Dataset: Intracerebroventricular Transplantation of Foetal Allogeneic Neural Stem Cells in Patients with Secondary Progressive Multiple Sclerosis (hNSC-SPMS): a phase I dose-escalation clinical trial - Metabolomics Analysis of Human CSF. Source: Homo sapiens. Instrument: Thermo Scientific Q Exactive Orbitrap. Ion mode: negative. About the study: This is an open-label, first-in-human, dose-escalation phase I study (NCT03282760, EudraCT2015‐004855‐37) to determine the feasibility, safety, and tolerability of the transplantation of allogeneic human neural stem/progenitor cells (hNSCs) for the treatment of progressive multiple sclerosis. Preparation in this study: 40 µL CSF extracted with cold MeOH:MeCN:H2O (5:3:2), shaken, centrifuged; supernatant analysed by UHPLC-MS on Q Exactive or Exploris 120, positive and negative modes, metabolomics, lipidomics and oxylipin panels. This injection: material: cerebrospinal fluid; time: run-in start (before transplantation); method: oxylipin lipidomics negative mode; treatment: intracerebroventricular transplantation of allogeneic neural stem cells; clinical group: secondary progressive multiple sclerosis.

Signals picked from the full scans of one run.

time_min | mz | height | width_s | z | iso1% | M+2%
5.78 | 463.0953 | 7.3e4 | 3 | 1 | 35 | -
5.78 | 415.0922 | 5.3e4 | 2 | - | - | -
5.78 | 343.0525 | 4.8e4 | 2 | - | - | -
5.78 | 680.1543 | 4.8e4 | 2 | - | - | -
5.78 | 414.9977 | 4.7e4 | 2 | - | - | -
5.78 | 305.9635 | 3.6e4 | 2 | - | - | -
5.78 | 714.1614 | 2.6e4 | 1 | - | - | -
5.78 | 719.1492 | 3.0e5 | 2 | 1 | 67 | 73
5.78 | 164.8181 | 1.6e5 | 2 | - | - | -
5.78 | 210.0657 | 8.6e4 | 5 | - | - | -
5.78 | 137.0263 | 8.5e4 | 4 | - | - | -
5.78 | 746.1680 | 8.0e4 | 2 | - | - | -
5.78 | 774.2054 | 7.9e4 | 1 | - | - | -
5.78 | 211.0457 | 6.7e4 | 2 | - | - | -
5.78 | 715.1809 | 4.9e4 | 4 | 1 | 55 | -
5.78 | 755.1919 | 4.3e4 | 3 | - | - | -
5.78 | 391.0909 | 3.9e4 | 2 | - | - | -
5.78 | 117.0444 | 2.5e4 | 4 | - | - | -
5.79 | 167.0191 | 8.2e4 | 4 | - | - | -
5.79 | 773.2045 | 5.2e4 | 2 | - | - | -
5.79 | 150.9877 | 4.3e4 | 4 | - | - | -
5.79 | 115.0136 | 3.0e4 | 27 | - | - | -
5.80 | 755.1321 | 4.2e4 | 2 | - | - | -
5.80 | 770.1325 | 3.7e4 | 2 | - | - | -
5.80 | 642.0147 | 2.8e4 | 5 | - | - | -
5.80 | 223.1447 | 2.7e4 | 2 | - | - | -
5.80 | 221.1291 | 2.1e4 | 4 | - | - | -
5.80 | 734.0953 | 2.1e5 | 2 | 1 | 64 | 39
5.80 | 490.9967 | 1.9e5 | 4 | 1 | 44 | 26
5.80 | 756.1140 | 1.3e5 | 2 | - | - | -
5.80 | 757.1148 | 1.1e5 | 1 | 1 | 48 | 34
5.80 | 735.0634 | 6.3e4 | 5 | - | - | -
5.80 | 644.1056 | 5.6e4 | 4 | 1 | 43 | -
5.80 | 741.1169 | 5.3e4 | 2 | 1 | 64 | -
5.80 | 323.2202 | 2.9e4 | 2 | - | - | -
5.80 | 600.0609 | 2.4e4 | 1 | - | - | -
5.81 | 447.0640 | 1.3e5 | 4 | 1 | 32 | -
5.81 | 358.0136 | 3.1e4 | 6 | - | - | -
5.81 | 403.3063 | 8.1e4 | 1 | - | - | -
5.81 | 283.2641 | 7.3e4 | 2 | - | - | -
5.82 | 565.1087 | 2.7e4 | 3 | - | - | -
5.82 | 466.1109 | 2.0e4 | 3 | - | - | -
5.82 | 667.1413 | 2.2e5 | 2 | 1 | 49 | -
5.82 | 685.1514 | 1.4e5 | 3 | 1 | 70 | 71
5.82 | 283.0858 | 7.8e4 | 6 | - | - | -
5.82 | 721.1264 | 5.8e4 | 2 | 1 | 61 | 96
5.82 | 733.1193 | 3.0e4 | 1 | - | - | -
5.83 | 165.2609 | 1.6e5 | 2 | - | - | -
5.83 | 793.1692 | 1.2e5 | 2 | - | - | -
5.83 | 794.1697 | 9.9e4 | 2 | - | - | -
5.83 | 222.6789 | 7.6e4 | 4 | - | - | -
5.83 | 238.6720 | 6.2e4 | 4 | - | - | -
5.83 | 243.0530 | 5.3e4 | 3 | - | - | -
5.83 | 731.1209 | 4.4e4 | 1 | - | - | -
5.83 | 171.0554 | 2.5e4 | 6 | - | - | -
5.83 | 625.1485 | 2.3e5 | 2 | - | - | -
5.83 | 715.1255 | 1.9e5 | 3 | - | - | -
5.83 | 797.1266 | 1.7e5 | 2 | 1 | 55 | 60
5.83 | 761.1500 | 1.6e5 | 2 | 1 | 65 | 51
5.83 | 626.1493 | 1.5e5 | 2 | 1 | 63 | -
5.83 | 716.1263 | 1.4e5 | 2 | 1 | 26 | -
5.83 | 223.3754 | 1.4e5 | 2 | - | - | -
5.83 | 795.1666 | 1.2e5 | 2 | 1 | 43 | 32
5.83 | 239.4450 | 1.2e5 | 2 | - | - | -
5.83 | 164.8204 | 8.4e4 | 1 | - | - | -
5.83 | 581.1044 | 7.1e4 | 2 | - | - | -
5.83 | 149.1979 | 5.2e4 | 5 | - | - | -
5.83 | 565.0160 | 5.0e4 | 5 | - | - | -
5.83 | 206.9962 | 4.5e4 | 4 | - | - | -
5.83 | 463.0590 | 4.3e4 | 2 | - | - | -
5.83 | 178.0864 | 2.1e4 | 3 | - | - | -
5.84 | 579.0697 | 2.2e5 | 2 | 1 | 51 | 23
5.84 | 655.0670 | 9.6e4 | 3 | 1 | 67 | 50
5.84 | 222.6832 | 7.3e4 | 1 | - | - | -
5.85 | 165.0771 | 2.7e4 | 3 | - | - | -
5.85 | 641.0146 | 2.5e4 | 2 | - | - | -
5.85 | 196.0719 | 2.0e4 | 2 | - | - | -
5.86 | 657.1583 | 2.0e5 | 20 | 1 | 43 | -
5.86 | 609.1536 | 3.1e4 | 2 | - | - | -
5.86 | 654.0864 | 1.6e5 | 5 | - | - | -
5.86 | 656.0870 | 5.5e4 | 5 | - | - | -
5.86 | 713.0551 | 4.2e4 | 4 | - | - | -
5.86 | 244.1088 | 2.1e4 | 2 | - | - | -
5.87 | 239.1398 | 2.5e4 | 2 | - | - | -
5.87 | 156.0305 | 2.4e4 | 2 | - | - | -
5.87 | 162.0549 | 2.1e4 | 2 | - | - | -
5.88 | 779.1158 | 1.6e5 | 3 | 1 | 59 | 91
5.88 | 166.0499 | 2.1e4 | 3 | - | - | -
5.88 | 225.0776 | 2.0e4 | 3 | - | - | -
5.89 | 283.2642 | 1.2e5 | 3 | - | - | -
5.89 | 124.0585 | 2.1e4 | 3 | - | - | -
5.89 | 773.2060 | 5.4e4 | 3 | 1 | 71 | -
5.89 | 659.1576 | 3.2e4 | 18 | - | - | -
5.90 | 653.0861 | 3.1e5 | 5 | - | - | -
5.90 | 719.1492 | 1.9e5 | 4 | 1 | 71 | 79
5.90 | 752.1944 | 8.7e4 | 2 | - | - | -
5.90 | 753.1947 | 7.2e4 | 3 | 1 | 63 | 43
5.90 | 767.2075 | 4.2e4 | 2 | - | - | -
5.90 | 766.2088 | 3.5e4 | 3 | - | - | -
5.90 | 249.1241 | 2.1e4 | 2 | - | - | -
5.90 | 567.0882 | 2.8e5 | 3 | 1 | 46 | 30
5.90 | 655.0877 | 1.3e5 | 5 | - | - | -
5.90 | 563.1294 | 9.0e4 | 2 | 1 | 47 | -
5.90 | 768.1887 | 3.8e4 | 2 | - | - | -
5.90 | 769.1874 | 3.6e4 | 2 | 1 | 66 | -
5.91 | 359.0838 | 2.4e4 | 5 | - | - | -
5.91 | 240.0886 | 2.4e4 | 2 | - | - | -
5.91 | 119.0350 | 2.2e4 | 2 | - | - | -
5.92 | 727.1092 | 4.0e4 | 3 | - | - | -
5.92 | 198.0414 | 2.5e4 | 7 | - | - | -
5.92 | 397.3320 | 2.2e4 | 2 | - | - | -
5.92 | 114.0084 | 2.1e4 | 4 | - | - | -
5.92 | 117.0081 | 2.1e4 | 4 | - | - | -
5.93 | 219.0770 | 2.1e4 | 3 | - | - | -
5.93 | 159.0402 | 4.0e4 | 18 | - | - | -
5.93 | 234.0879 | 2.6e4 | 5 | - | - | -
5.93 | 196.0720 | 2.5e4 | 24 | - | - | -
5.93 | 156.0194 | 2.3e4 | 15 | - | - | -
5.93 | 150.0741 | 2.1e4 | 5 | - | - | -
5.93 | 220.0722 | 2.0e4 | 2 | - | - | -
5.94 | 449.3123 | 3.2e4 | 5 | - | - | -
5.94 | 126.0184 | 2.4e4 | 24 | - | - | -
5.94 | 315.0578 | 2.0e4 | 3 | - | - | -
5.96 | 767.5317 | 3.8e4 | 2 | - | - | -
5.96 | 267.1351 | 2.4e4 | 3 | - | - | -
5.96 | 741.5160 | 3.4e4 | 2 | - | - | -
5.96 | 203.0567 | 2.4e4 | 15 | - | - | -
5.96 | 187.0504 | 2.4e4 | 5 | - | - | -
5.96 | 127.0389 | 2.3e4 | 6 | - | - | -
5.96 | 157.0271 | 2.3e4 | 4 | - | - | -
5.97 | 114.0740 | 2.0e4 | 3 | - | - | -
5.98 | 491.3591 | 6.1e4 | 6 | 1 | 36 | -
5.98 | 781.5474 | 5.5e4 | 2 | - | - | -
5.98 | 795.5633 | 5.3e4 | 2 | 1 | 62 | -
5.98 | 497.0926 | 3.7e4 | 34 | - | - | -
5.99 | 473.3996 | 3.5e4 | 2 | - | - | -
6.00 | 224.1035 | 2.0e4 | 8 | - | - | -
6.00 | 240.0636 | 6.9e4 | 10 | - | - | -
6.01 | 223.1196 | 2.8e4 | 17 | - | - | -
6.01 | 159.0190 | 2.5e4 | 27 | - | - | -
6.01 | 315.0584 | 2.1e4 | 3 | - | - | -
6.02 | 223.3751 | 2.7e4 | 10 | - | - | -
6.02 | 165.2609 | 2.6e4 | 8 | - | - | -
6.02 | 233.1291 | 2.0e4 | 6 | - | - | -
6.02 | 253.1194 | 2.5e4 | 64 | - | - | -
6.02 | 272.1505 | 2.5e4 | 15 | - | - | -
6.02 | 248.1040 | 2.1e4 | 9 | - | - | -
6.02 | 235.1447 | 2.1e4 | 6 | - | - | -
6.02 | 267.1351 | 2.0e4 | 4 | - | - | -
6.03 | 297.1529 | 3.1e4 | 11 | - | - | -
6.03 | 135.0664 | 2.5e4 | 5 | - | - | -
6.03 | 210.0878 | 2.5e4 | 24 | - | - | -
6.03 | 229.0727 | 2.3e4 | 13 | - | - | -
6.03 | 132.0320 | 2.0e4 | 2 | - | - | -
6.04 | 129.0319 | 4.9e4 | 13 | - | - | -
6.04 | 212.1035 | 2.2e4 | 5 | - | - | -
6.04 | 174.0411 | 2.1e4 | 5 | - | - | -
6.06 | 209.0826 | 2.0e4 | 2 | - | - | -
6.07 | 176.0709 | 2.5e4 | 24 | - | - | -
6.08 | 222.6795 | 2.4e4 | 5 | - | - | -
6.08 | 164.8181 | 2.4e4 | 5 | - | - | -
6.08 | 171.0430 | 2.0e4 | 5 | - | - | -
6.08 | 231.1134 | 2.1e4 | 4 | - | - | -
6.08 | 184.0873 | 2.0e4 | 3 | - | - | -
6.09 | 180.0560 | 2.4e4 | 6 | - | - | -
6.09 | 155.0896 | 2.4e4 | 11 | - | - | -
6.09 | 201.1027 | 2.2e4 | 7 | - | - | -
6.10 | 179.0453 | 2.6e4 | 23 | - | - | -
6.10 | 225.1603 | 2.3e4 | 7 | - | - | -
6.12 | 117.0081 | 2.1e4 | 3 | - | - | -
6.13 | 171.1016 | 2.2e4 | 2 | - | - | -
6.14 | 254.1046 | 2.0e4 | 6 | - | - | -
6.15 | 114.0740 | 2.2e4 | 25 | - | - | -
6.16 | 112.0754 | 2.7e4 | 20 | - | - | -
6.16 | 233.1291 | 2.5e4 | 8 | - | - | -
6.16 | 226.1193 | 2.3e4 | 14 | - | - | -
6.16 | 193.0724 | 2.1e4 | 4 | - | - | -
6.16 | 190.0864 | 2.0e4 | 3 | - | - | -
6.17 | 263.1401 | 2.3e4 | 12 | - | - | -
6.17 | 100.9321 | 2.0e4 | 4 | - | - | -
6.17 | 150.0741 | 2.8e4 | 22 | - | - | -
6.18 | 618.4774 | 6.0e4 | 5 | 1 | 38 | -
6.18 | 219.0771 | 2.5e4 | 23 | - | - | -
6.18 | 231.1135 | 2.1e4 | 5 | - | - | -
6.18 | 119.0432 | 2.0e4 | 3 | - | - | -
6.19 | 202.0728 | 2.4e4 | 5 | - | - | -
6.19 | 214.0617 | 2.2e4 | 6 | - | - | -
6.19 | 222.0780 | 2.2e4 | 9 | - | - | -
6.20 | 202.1078 | 2.5e4 | 14 | - | - | -
6.20 | 238.1194 | 2.4e4 | 22 | - | - | -
6.20 | 163.0696 | 2.0e4 | 5 | - | - | -
6.20 | 184.0872 | 2.8e4 | 19 | - | - | -
6.22 | 194.0464 | 2.4e4 | 2 | - | - | -
6.22 | 141.0296 | 2.1e4 | 2 | - | - | -
6.24 | 228.0775 | 2.4e4 | 11 | - | - | -
6.24 | 235.1447 | 2.1e4 | 9 | - | - | -
6.25 | 220.0723 | 2.2e4 | 4 | - | - | -
6.26 | 226.0982 | 2.2e4 | 12 | - | - | -
6.26 | 248.1040 | 2.2e4 | 17 | - | - | -
6.26 | 278.1511 | 2.1e4 | 4 | - | - | -
